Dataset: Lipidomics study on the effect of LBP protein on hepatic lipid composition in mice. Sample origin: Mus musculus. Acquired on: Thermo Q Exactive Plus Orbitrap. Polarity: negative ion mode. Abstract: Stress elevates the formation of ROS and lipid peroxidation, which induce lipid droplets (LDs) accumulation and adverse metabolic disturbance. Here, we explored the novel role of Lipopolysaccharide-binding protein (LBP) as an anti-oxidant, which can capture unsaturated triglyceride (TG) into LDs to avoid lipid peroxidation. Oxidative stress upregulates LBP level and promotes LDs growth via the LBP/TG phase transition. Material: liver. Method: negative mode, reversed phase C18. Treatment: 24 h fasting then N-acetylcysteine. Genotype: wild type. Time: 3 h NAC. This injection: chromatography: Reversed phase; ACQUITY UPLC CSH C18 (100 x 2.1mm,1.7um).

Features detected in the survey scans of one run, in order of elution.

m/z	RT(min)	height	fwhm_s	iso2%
1058.6994	11.95	1.4e5	8	-
732.5822	11.95	1.4e5	8	-
746.5131	11.95	1.1e5	15	-
1022.7365	11.95	1.1e5	5	-
936.6713	11.95	1.0e5	8	-
1238.7680	11.95	9.9e4	19	-
842.5940	11.95	7.6e4	20	-
480.3099	11.95	5.1e4	16	-
207.9150	11.97	7.7e5	7	-
1618.3208	11.97	6.4e5	5	51
689.5362	11.97	5.7e5	5	13
208.1658	11.97	3.8e5	7	-
207.9213	11.97	3.6e5	7	-
863.6864	11.97	3.0e5	5	-
732.5469	11.97	2.1e5	7	-
679.5080	11.97	2.1e5	7	-
495.4418	11.97	1.6e5	7	-
915.6300	11.97	1.6e5	11	-
208.1721	11.97	1.6e5	7	-
945.6418	11.97	9.9e4	7	-
986.7021	11.97	9.4e4	7	-
277.1444	11.97	8.5e4	16	-
738.5082	11.97	7.9e4	15	-
481.3322	11.97	6.9e4	28	-
341.2332	11.97	5.2e4	58	-
682.5315	11.99	8.5e5	8	-
824.6649	11.99	6.7e5	7	-
821.6321	11.99	6.5e5	10	39
806.6064	11.99	5.3e5	7	-
639.5215	11.99	4.1e5	7	-
236.1051	11.99	3.1e5	16	-
904.6559	11.99	2.5e5	7	-
700.6090	11.99	2.1e5	4	-
221.1543	11.99	1.9e5	18	-
693.4404	11.99	1.8e5	5	-
878.6566	11.99	1.7e5	4	-
694.4458	11.99	1.6e5	7	-
961.6170	11.99	1.5e5	5	-
816.5914	11.99	1.5e5	8	-
491.3591	11.99	1.4e5	25	-
848.5765	11.99	1.3e5	5	-
1686.3077	11.99	1.2e5	5	-
771.3973	11.99	9.2e4	5	-
738.4384	11.99	9.1e4	5	-
629.4918	11.99	8.5e4	5	-
257.9389	11.99	8.1e4	96	-
208.0645	12.02	5.2e5	12	-
967.6350	12.02	3.8e5	12	-
938.6567	12.02	3.6e5	8	-
883.6941	12.02	2.9e5	5	-
1103.7346	12.02	2.3e5	7	-
792.5905	12.02	1.2e5	5	-
242.1758	12.02	1.1e5	18	-
889.6189	12.02	1.0e5	8	-
377.2728	12.02	8.7e4	32	-
1657.3271	12.02	8.2e4	8	-
415.2700	12.02	5.1e4	16	-
665.5369	12.04	3.3e5	7	-
852.6400	12.04	2.6e5	7	-
822.5663	12.04	2.1e5	7	-
910.6550	12.04	1.7e5	8	-
387.1143	12.04	7.8e4	18	-
328.2363	12.04	5.6e4	56	-
265.1478	12.06	8.8e5	20	6
708.5474	12.06	7.4e5	5	-
211.1630	12.06	4.6e5	5	-
883.6602	12.06	3.1e5	5	-
958.6323	12.06	2.9e5	5	-
655.5090	12.06	2.5e5	5	-
211.4138	12.06	2.3e5	5	-
211.1695	12.06	2.0e5	5	-
1631.3121	12.06	1.6e5	5	-
928.6227	12.06	1.5e5	18	-
897.5628	12.06	1.4e5	7	-
301.2187	12.06	1.2e5	14	-
211.4203	12.06	9.9e4	4	-
228.1602	12.06	7.9e4	29	-
751.5794	12.06	7.7e4	11	-
220.1465	12.06	7.3e4	16	-
797.4105	12.06	6.6e4	5	-
1427.1723	12.06	6.5e4	7	-
473.2825	12.06	5.9e4	44	-
443.3014	12.06	5.4e4	92	-
628.5445	12.08	4.9e5	5	36
626.5737	12.08	4.0e5	5	-
980.6282	12.08	3.8e5	5	-
1055.7326	12.08	2.6e5	7	23
888.6673	12.08	1.2e5	14	-
902.6108	12.08	1.2e5	8	-
596.5632	12.08	1.1e5	5	-
1035.6236	12.08	1.1e5	15	-
896.6841	12.11	2.9e5	7	24
812.5421	12.11	9.6e4	69	-
769.6234	12.13	7.7e5	7	-
983.6180	12.13	5.3e4	5	-
1061.6389	12.15	9.9e4	10	-
915.6337	12.15	6.3e4	11	-
215.0216	12.15	5.4e4	6	-
696.6156	12.17	2.2e5	6	-
876.6790	12.17	1.1e5	6	-
686.5859	12.17	7.6e4	7	54
735.5595	12.20	3.6e5	8	-
938.6554	12.20	2.8e5	6	-
248.9607	12.20	2.2e5	27	-
777.5311	12.20	1.8e5	7	-
316.9477	12.20	1.6e5	27	-
824.6631	12.20	1.3e5	7	-
384.9354	12.20	1.2e5	22	-
726.5818	12.20	1.2e5	7	-
719.4559	12.20	1.0e5	7	-
824.5794	12.20	9.7e4	6	-
764.4548	12.20	7.3e4	15	-
495.4783	12.20	6.6e4	7	-
778.5671	12.22	8.6e5	8	-
682.5813	12.22	7.6e5	6	-
886.6552	12.22	4.0e5	8	-
840.5741	12.22	3.8e5	7	-
703.5996	12.22	3.6e5	7	-
743.6086	12.22	3.2e5	7	14
814.5580	12.22	1.9e5	6	-
708.6167	12.22	1.5e5	7	-
618.5838	12.22	1.4e5	6	-
1207.7174	12.22	1.2e5	18	-
452.9227	12.22	1.1e5	21	-
908.5615	12.22	1.0e5	6	-
378.9182	12.22	6.5e4	28	-
765.4575	12.22	6.4e4	12	-
520.9100	12.22	6.1e4	21	-
699.5139	12.22	5.9e4	11	-
689.5874	12.22	5.8e4	7	-
214.9973	12.22	5.4e4	59	-
698.5884	12.22	5.3e4	11	-
954.6404	12.22	5.3e4	12	-
677.5841	12.24	8.6e5	7	-
527.4469	12.24	7.7e5	6	-
592.5674	12.24	5.4e5	7	-
1024.7385	12.24	2.2e5	14	32
674.4916	12.24	2.2e5	6	-
886.7506	12.24	1.8e5	6	-
672.4946	12.24	1.6e5	6	-
870.6230	12.24	8.6e4	32	-
831.5935	12.24	8.4e4	21	-
721.4835	12.24	8.0e4	4	-
1234.7372	12.24	7.1e4	29	-
858.5270	12.24	6.9e4	23	-
846.6447	12.27	7.5e5	5	-
1031.7338	12.27	6.7e5	7	25
798.6027	12.27	6.0e5	8	14
808.6667	12.27	4.1e5	5	17
990.6496	12.27	3.8e5	7	-
968.6509	12.27	3.6e5	5	30
848.6138	12.27	2.5e5	6	-
213.6683	12.27	1.7e5	5	-
750.5551	12.27	1.6e5	5	-
934.6661	12.27	1.5e5	7	-
893.6837	12.27	1.3e5	5	-
213.9192	12.27	8.8e4	5	-
1058.6363	12.27	7.7e4	10	-
213.6747	12.27	6.1e4	5	-
780.5938	12.29	4.0e5	7	-
716.5605	12.29	1.8e5	7	-
1050.7544	12.29	1.8e5	7	76
726.6258	12.29	1.3e5	11	-
335.0512	12.29	6.6e4	76	-
927.6788	12.31	4.0e5	7	19
1079.7340	12.31	9.7e4	8	-
866.5892	12.31	7.8e4	15	-
729.6150	12.34	9.2e5	7	16
644.5986	12.34	8.1e5	7	-
818.6294	12.34	7.5e5	8	45
822.6012	12.34	4.2e5	7	-
734.6304	12.34	3.0e5	7	-
716.6005	12.34	2.6e5	7	71
732.6162	12.34	2.3e5	7	-
742.5759	12.34	2.2e5	8	-
724.5263	12.34	2.1e5	7	81
938.7828	12.34	1.9e5	5	-
772.5128	12.34	1.7e5	8	-
784.6137	12.34	1.6e5	7	-
964.6328	12.34	1.6e5	8	-
301.2191	12.34	1.5e5	10	-
995.6662	12.34	1.4e5	7	-
792.5934	12.34	1.2e5	10	-
728.6321	12.34	1.2e5	7	-
786.5303	12.34	1.1e5	19	-
720.6135	12.34	9.6e4	8	-
207.1644	12.34	9.3e4	7	-
790.6008	12.34	9.1e4	7	-
1063.6543	12.34	8.2e4	8	-
907.6927	12.34	6.5e4	11	-
379.2685	12.34	5.5e4	122	-
890.5908	12.34	5.4e4	12	-
221.0815	12.34	5.4e4	124	-
471.3325	12.34	5.3e4	16	-
742.6158	12.34	5.2e4	8	-
1190.7690	12.36	2.8e5	47	-
782.6530	12.36	2.0e5	7	-
1163.7497	12.36	1.4e5	25	30
942.6347	12.36	1.1e5	10	-
943.6400	12.36	1.0e5	5	-
280.2362	12.36	6.9e4	43	-
715.6040	12.36	5.8e4	8	-
1383.8728	12.38	3.2e5	7	39
700.6097	12.38	1.9e5	7	-
642.5512	12.38	1.4e5	6	-
880.6889	12.38	1.4e5	5	-
712.6099	12.38	1.3e5	7	-
670.5989	12.38	5.5e4	5	-
703.6004	12.40	3.1e5	7	-
901.6632	12.40	2.7e5	8	-
618.5826	12.40	2.2e5	6	-
706.5988	12.40	9.5e4	6	-
698.5094	12.40	6.8e4	8	-
801.5198	12.40	5.8e4	10	-
912.7672	12.40	5.6e4	8	-
755.5145	12.43	8.4e4	13	-
776.5693	12.43	6.5e4	7	-
735.5591	12.45	3.9e5	7	-
1072.7135	12.45	2.4e5	6	-
939.6801	12.45	1.5e5	7	-
1215.7805	12.45	1.4e5	43	-
918.6715	12.45	1.4e5	7	-
825.6203	12.45	8.0e4	10	-
782.6067	12.45	6.6e4	8	-
920.6770	12.45	5.4e4	10	-
256.9549	12.45	5.4e4	35	-
836.6412	12.47	7.0e5	7	38
856.6221	12.47	2.7e5	7	16
1036.7533	12.47	2.0e5	7	-
863.6615	12.47	1.9e5	7	-
716.6234	12.47	9.4e4	10	-
671.5290	12.47	8.0e4	6	-
958.7190	12.47	7.1e4	7	-
800.6621	12.50	4.3e5	7	-
1055.7330	12.50	2.6e5	11	-
960.6502	12.50	8.5e4	7	-
945.6909	12.50	5.2e4	6	-
981.6515	12.52	7.1e5	8	18
877.7024	12.52	6.7e5	7	13
785.6529	12.52	4.0e5	7	16
835.6482	12.52	3.9e5	7	-
211.4189	12.52	3.4e5	7	-
884.6840	12.52	2.2e5	7	22
1646.3530	12.52	2.1e5	6	87
211.6691	12.52	1.9e5	7	-
1081.7475	12.52	1.7e5	13	31
211.4254	12.52	1.5e5	7	-
874.6546	12.52	1.3e5	13	-
975.6342	12.52	1.2e5	7	-
1715.3427	12.52	1.2e5	7	-
211.6756	12.52	8.4e4	7	-
997.6251	12.52	6.5e4	7	-
241.1079	12.52	5.2e4	14	-
831.6092	12.54	2.7e5	6	-
1049.6382	12.54	2.6e5	8	21
697.5435	12.54	2.1e5	8	-
903.6351	12.54	1.8e5	8	45
862.6640	12.54	1.3e5	10	-
1117.6258	12.54	1.2e5	11	-
929.6373	12.54	9.6e4	7	52
971.6233	12.54	8.1e4	8	-
1032.6107	12.54	7.7e4	7	-
959.6551	12.54	7.6e4	8	-
1000.7388	12.54	6.4e4	11	-
1043.6226	12.54	6.3e4	7	-
1039.6117	12.54	5.6e4	7	-
696.5476	12.54	5.4e4	7	-
806.6091	12.57	3.8e5	6	18
1216.7860	12.57	1.0e5	33	-
714.6240	12.57	8.1e4	7	-
1185.6155	12.57	5.5e4	11	-
812.6618	12.59	8.6e5	7	13
744.6371	12.59	2.3e5	5	-
698.6301	12.59	1.2e5	5	-
723.5587	12.59	1.1e5	11	-
214.6670	12.59	1.1e5	5	-
232.9311	12.59	8.3e4	57	-
215.0188	12.59	5.8e4	36	-
875.6561	12.61	3.7e5	7	13
820.6446	12.61	3.0e5	14	-
994.6456	12.61	2.5e5	5	-
972.6468	12.61	1.8e5	5	-
667.6087	12.61	1.5e5	7	-
897.6813	12.61	9.9e4	5	-
780.5873	12.61	9.4e4	4	-
916.6268	12.61	8.0e4	5	-
856.6887	12.66	7.9e5	7	-
708.5757	12.66	7.7e5	7	-
657.5796	12.66	6.9e5	7	10
754.5664	12.66	6.5e5	7	-
637.5894	12.66	1.7e5	7	-
924.6746	12.66	1.2e5	7	-
594.5833	12.66	6.9e4	6	-
893.6662	12.68	2.5e5	6	-
700.6021	12.71	8.7e5	6	36
778.6184	12.71	7.2e5	6	13
824.6095	12.71	6.9e5	6	19
727.6212	12.71	4.8e5	6	14
890.6943	12.71	3.5e5	6	-
898.6588	12.71	1.5e5	7	-
1180.7939	12.71	1.4e5	6	-
875.6927	12.71	1.2e5	10	-
749.6401	12.71	1.1e5	6	-
664.6255	12.71	1.0e5	6	-
896.6766	12.71	8.5e4	7	-
880.6650	12.71	6.1e4	6	-
760.6106	12.73	1.5e5	7	-
822.6490	12.73	5.7e4	12	-
674.5865	12.75	2.9e5	7	38
717.6151	12.75	2.4e5	6	-
752.6034	12.75	2.4e5	7	-
798.5948	12.75	2.3e5	7	-
709.6131	12.75	2.0e5	11	-
632.5984	12.75	1.7e5	6	-
757.6265	12.75	1.1e5	6	-
714.5251	12.75	1.1e5	6	-
755.5143	12.75	1.0e5	6	-
712.5253	12.75	9.7e4	4	-
900.6692	12.75	9.3e4	7	-
790.5880	12.75	8.8e4	6	-
760.5122	12.75	8.8e4	7	-
786.6019	12.75	8.7e4	11	-
962.6872	12.75	8.4e4	7	-
801.5197	12.75	8.1e4	6	-
722.6313	12.75	6.5e4	6	-
704.6020	12.75	6.0e4	7	-
720.6143	12.75	5.6e4	6	-
723.6290	12.75	5.6e4	7	-
868.6889	12.77	3.5e5	7	-
1031.7334	12.77	3.4e5	7	25
641.5180	12.77	1.3e5	6	-
740.6415	12.77	5.6e4	7	-
832.6213	12.80	3.5e5	6	-
1057.7491	12.80	1.9e5	9	26
892.5646	12.80	5.3e4	10	-
1021.7524	12.82	1.9e5	17	-
606.5839	12.82	1.7e5	6	-
798.5589	12.82	1.6e5	6	-
667.5336	12.82	1.5e5	6	-
698.5861	12.82	1.2e5	6	-
686.5102	12.82	1.0e5	6	-
764.5721	12.82	9.2e4	6	-
688.5077	12.82	8.7e4	6	-
776.6018	12.82	6.4e4	16	-
866.5505	12.82	6.3e4	6	-
204.9399	12.82	5.8e4	70	-
1000.7388	12.85	2.9e5	7	27
824.5773	12.85	1.1e5	11	-
832.6460	12.87	6.5e5	6	44
910.6607	12.87	5.4e5	7	19
806.6076	12.87	5.3e5	7	-
704.6215	12.87	4.7e5	6	-
682.5983	12.87	2.9e5	8	-
694.5928	12.87	1.4e5	7	-
721.6122	12.87	1.1e5	10	-
818.5978	12.87	1.1e5	6	-
978.6489	12.87	9.6e4	6	-
772.6119	12.87	8.5e4	13	-
836.6136	12.87	8.2e4	6	-
796.6659	12.87	7.9e4	7	-
673.5757	12.87	5.3e4	8	-
874.6995	12.89	6.7e5	6	15
527.4469	12.89	2.2e5	6	-
956.6522	12.89	1.5e5	7	-
864.6678	12.89	1.2e5	8	-
942.6872	12.89	8.8e4	6	-
981.7180	12.89	6.8e4	16	-
847.6912	12.92	7.5e5	7	13
716.5974	12.92	3.5e5	7	-
1026.7545	12.92	3.3e5	13	24
794.6176	12.92	2.1e5	6	-
840.6046	12.92	1.6e5	6	-
714.6261	12.92	1.5e5	7	-
743.6159	12.92	1.3e5	7	-
1131.7643	12.92	8.0e4	6	-
726.6260	12.94	9.2e5	7	13
712.5254	12.94	9.9e4	6	-
720.6147	12.94	9.5e4	6	-
885.7072	12.96	6.6e5	7	15
1086.7293	12.96	4.7e5	7	31
914.6864	12.96	3.9e5	8	23
452.9227	12.96	1.9e5	24	-
384.9353	12.96	1.8e5	21	-
632.5987	12.96	1.8e5	7	-
1075.7202	12.96	1.8e5	7	-
753.5307	12.96	1.2e5	6	-
718.6214	12.96	1.2e5	10	-
953.6952	12.96	1.0e5	6	-
367.9063	12.96	1.0e5	29	-
378.9185	12.96	9.7e4	7	-
520.9101	12.96	9.3e4	21	-
396.8910	12.96	8.6e4	10	-
435.8938	12.96	6.1e4	20	-
588.8984	12.96	5.9e4	21	-
310.9308	12.96	5.9e4	7	-
325.2172	12.96	5.4e4	120	-
306.9191	12.96	5.1e4	6	-
749.5886	12.99	5.2e5	6	17
208.0645	12.99	5.2e5	7	-
684.5469	12.99	4.2e5	7	-
